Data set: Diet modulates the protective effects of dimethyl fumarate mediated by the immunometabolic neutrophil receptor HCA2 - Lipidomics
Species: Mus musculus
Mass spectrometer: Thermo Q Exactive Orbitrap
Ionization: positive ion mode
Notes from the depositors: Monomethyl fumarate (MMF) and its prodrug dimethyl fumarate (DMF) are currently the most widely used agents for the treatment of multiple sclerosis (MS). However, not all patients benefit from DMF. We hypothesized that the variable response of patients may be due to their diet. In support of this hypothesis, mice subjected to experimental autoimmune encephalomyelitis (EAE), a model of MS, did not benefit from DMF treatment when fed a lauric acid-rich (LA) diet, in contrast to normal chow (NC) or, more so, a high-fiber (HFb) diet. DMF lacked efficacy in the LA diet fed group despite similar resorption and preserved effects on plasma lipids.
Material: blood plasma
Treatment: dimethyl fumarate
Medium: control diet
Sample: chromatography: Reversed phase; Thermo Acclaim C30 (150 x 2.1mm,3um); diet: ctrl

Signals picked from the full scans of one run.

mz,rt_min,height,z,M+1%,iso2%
859.667,12.50,3.0e5,-,-,-
1586.142,12.50,3.0e5,1,86,-
1618.217,12.50,2.9e5,-,-,-
1572.158,12.50,2.7e5,-,-,-
361.273,12.50,2.4e5,-,-,-
1608.132,12.50,2.3e5,-,-,-
890.586,12.55,2.6e6,1,53,-
1526.868,12.55,1.7e6,1,100,39
928.602,12.55,1.0e6,1,49,-
888.647,12.55,8.5e5,1,53,-
503.108,12.55,8.3e5,1,49,28
725.165,12.55,8.0e5,1,56,53
886.591,12.55,7.0e5,1,42,-
1527.371,12.55,7.0e5,2,240,-
1594.858,12.55,6.2e5,1,83,34
704.558,12.55,5.5e5,1,36,-
907.575,12.55,5.4e5,1,44,-
759.295,12.55,3.6e5,-,-,-
415.037,12.55,3.1e5,-,-,-
429.089,12.55,3.0e5,-,-,-
1623.219,12.55,3.0e5,-,-,-
1491.137,12.55,3.0e5,1,78,-
786.255,12.55,2.8e5,-,-,-
344.976,12.55,2.8e5,-,-,-
787.254,12.55,2.7e5,-,-,-
788.254,12.55,2.2e5,-,-,-
832.622,12.59,4.8e5,-,-,-
958.573,12.59,4.1e5,1,58,-
741.198,12.59,4.0e5,1,66,88
605.476,12.59,3.0e5,-,-,-
367.992,12.59,2.4e5,-,-,-
1026.561,12.64,2.4e5,-,-,-
875.623,12.68,7.9e5,1,45,-
943.610,12.68,2.5e5,-,-,-
862.631,12.73,1.0e7,1,55,-
807.635,12.73,8.6e6,1,50,14
848.652,12.73,7.4e6,1,54,16
884.614,12.73,1.9e6,1,66,-
934.690,12.73,1.5e6,1,61,-
1500.851,12.73,1.5e6,1,98,-
870.635,12.73,1.4e6,1,48,-
761.922,12.73,9.6e5,2,77,-
1415.109,12.73,6.5e5,1,93,-
1279.827,12.73,6.2e5,-,-,-
804.590,12.73,4.8e5,1,61,-
664.458,12.73,2.8e5,-,-,-
891.665,12.73,2.3e5,-,-,-
864.647,12.78,9.0e6,1,58,16
1208.003,12.78,8.2e6,1,81,-
1377.090,12.78,7.1e6,1,90,46
852.570,12.78,4.6e6,1,54,14
804.626,12.78,2.5e6,1,54,16
886.628,12.78,1.8e6,1,53,-
631.470,12.78,1.8e6,-,-,-
313.273,12.78,1.4e6,-,-,-
1438.879,12.78,9.9e5,-,-,-
920.556,12.78,7.8e5,-,-,-
1440.888,12.78,5.6e5,-,-,-
988.544,12.78,4.5e5,-,-,-
1156.225,12.78,4.1e5,-,-,-
866.588,12.78,3.6e5,-,-,-
734.606,12.78,3.5e5,-,-,-
1253.805,12.78,3.3e5,-,-,-
805.555,12.78,2.5e5,-,-,-
1234.018,12.84,5.4e6,-,-,-
856.642,12.84,2.0e6,1,55,-
750.540,12.84,1.5e6,-,-,-
960.707,12.84,1.1e6,1,60,-
1524.192,12.84,1.0e6,1,91,97
1400.143,12.84,9.8e5,1,103,-
869.561,12.84,8.0e5,1,65,-
725.510,12.84,7.6e5,-,-,-
728.559,12.89,9.5e6,1,47,10
1550.209,12.89,5.9e6,1,93,45
613.555,12.89,5.7e6,1,39,13
619.529,12.89,4.8e6,1,36,-
966.695,12.89,4.0e6,1,53,-
837.616,12.89,3.4e6,-,-,-
1516.167,12.89,2.8e6,1,82,-
796.583,12.89,2.3e6,1,62,-
776.556,12.89,2.2e6,-,-,-
337.273,12.89,2.1e6,1,21,-
716.596,12.89,1.9e6,1,42,-
657.484,12.89,1.8e6,-,-,-
339.289,12.89,1.6e6,-,-,-
1413.126,12.89,1.5e6,-,-,-
1426.157,12.89,9.5e5,-,-,-
1546.179,12.89,8.4e5,1,52,-
655.565,12.89,7.2e5,-,-,-
798.538,12.89,6.9e5,-,-,-
914.665,12.89,4.6e5,-,-,-
1534.216,12.89,3.8e5,-,-,-
846.672,12.89,3.0e5,-,-,-
1557.190,12.89,2.6e5,-,-,-
1452.173,12.94,6.4e6,1,81,-
826.571,12.94,4.0e6,1,57,23
1572.190,12.94,4.0e6,1,72,54
1542.182,12.94,3.7e6,1,91,46
895.577,12.94,1.7e6,1,54,-
1754.302,12.94,1.4e6,1,90,-
